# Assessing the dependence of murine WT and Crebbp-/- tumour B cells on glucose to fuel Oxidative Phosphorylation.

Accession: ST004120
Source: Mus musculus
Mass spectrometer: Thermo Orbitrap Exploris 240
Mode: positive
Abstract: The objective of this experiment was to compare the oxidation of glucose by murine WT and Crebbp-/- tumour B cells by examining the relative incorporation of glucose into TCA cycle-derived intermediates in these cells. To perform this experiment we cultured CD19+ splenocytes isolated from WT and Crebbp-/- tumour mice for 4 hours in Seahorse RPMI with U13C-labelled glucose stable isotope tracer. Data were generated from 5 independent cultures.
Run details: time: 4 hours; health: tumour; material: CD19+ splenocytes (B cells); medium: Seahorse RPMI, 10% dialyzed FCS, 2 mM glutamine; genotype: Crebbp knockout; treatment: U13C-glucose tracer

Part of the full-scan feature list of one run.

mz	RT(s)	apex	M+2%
172.072	206	6.1e4	-
258.120	207	1.9e5	-
205.072	207	8.5e4	-
98.071	208	4.4e5	-
124.087	208	2.1e5	-
101.071	208	1.9e5	-
263.075	208	1.4e5	-
325.154	208	1.1e5	-
114.066	209	4.6e5	-
223.083	209	1.2e5	-
260.065	209	5.7e4	-
149.023	209	5.6e4	-
103.087	211	9.9e5	-
122.071	211	1.2e5	-
110.071	211	8.5e4	-
97.076	211	8.2e4	-
255.110	211	7.6e4	-
215.094	211	1.5e5	-
166.072	211	1.2e5	-
175.079	212	5.5e4	-
220.145	213	1.3e5	-
194.085	214	7.7e5	-
192.105	215	6.7e4	-
167.091	215	5.3e4	-
253.264	217	3.8e5	-
212.089	217	3.0e5	-
189.073	218	3.6e5	-
149.060	218	8.9e4	-
120.081	220	7.4e5	-
548.297	220	8.4e4	-
229.155	220	5.3e4	-
213.101	221	1.1e5	-
254.267	221	7.1e4	-
194.085	222	7.6e5	-
212.090	222	2.9e5	-
377.174	222	1.5e5	-
215.094	222	1.4e5	-
226.082	222	1.0e5	-
237.185	222	6.1e4	-
404.218	222	5.6e4	-
100.074	222	5.2e4	-
112.087	223	1.0e6	-
103.087	224	1.1e6	-
98.071	224	5.5e5	-
101.071	224	2.4e5	-
124.087	224	2.1e5	-
140.082	224	7.2e4	-
87.055	224	7.1e4	-
319.055	226	1.1e5	-
112.087	227	1.1e6	-
95.061	227	7.7e5	-
298.115	227	5.3e4	-
104.073	229	5.8e4	-
530.143	230	8.1e4	-
194.118	233	8.9e5	-
200.237	233	1.4e5	-
212.083	234	5.5e4	-
362.086	237	1.5e5	-
137.046	237	1.2e5	-
578.191	238	7.4e4	-
367.103	238	7.0e4	-
227.200	238	6.8e4	-
194.085	239	7.2e5	-
573.174	239	1.5e5	-
212.099	240	5.7e5	-
212.103	240	2.1e5	-
204.117	240	5.3e4	-
95.061	241	8.2e5	-
88.076	242	3.3e5	-
239.097	242	5.6e4	-
85.076	243	9.4e5	-
98.071	243	6.3e5	-
342.169	243	6.0e5	5
103.087	243	5.3e5	-
472.176	243	3.5e5	-
101.071	243	1.8e5	-
239.114	243	5.9e4	-
477.205	244	3.0e5	-
409.212	244	2.3e5	-
261.088	245	9.0e5	6
277.062	245	1.4e5	-
683.264	245	1.3e5	-
499.187	245	7.9e4	-
458.670	245	7.8e4	-
144.102	246	8.6e4	-
98.071	247	1.0e6	-
103.087	247	8.8e5	-
124.087	247	4.9e5	-
101.071	247	2.1e5	-
228.098	247	9.7e4	-
87.055	247	6.9e4	-
283.070	247	6.8e4	-
112.051	248	4.2e5	-
439.186	248	7.9e4	-
444.203	248	6.1e4	-
239.112	248	5.5e4	-
240.106	248	5.2e4	-
233.115	249	8.7e4	-
370.201	250	1.7e5	-
76.076	250	8.7e4	-
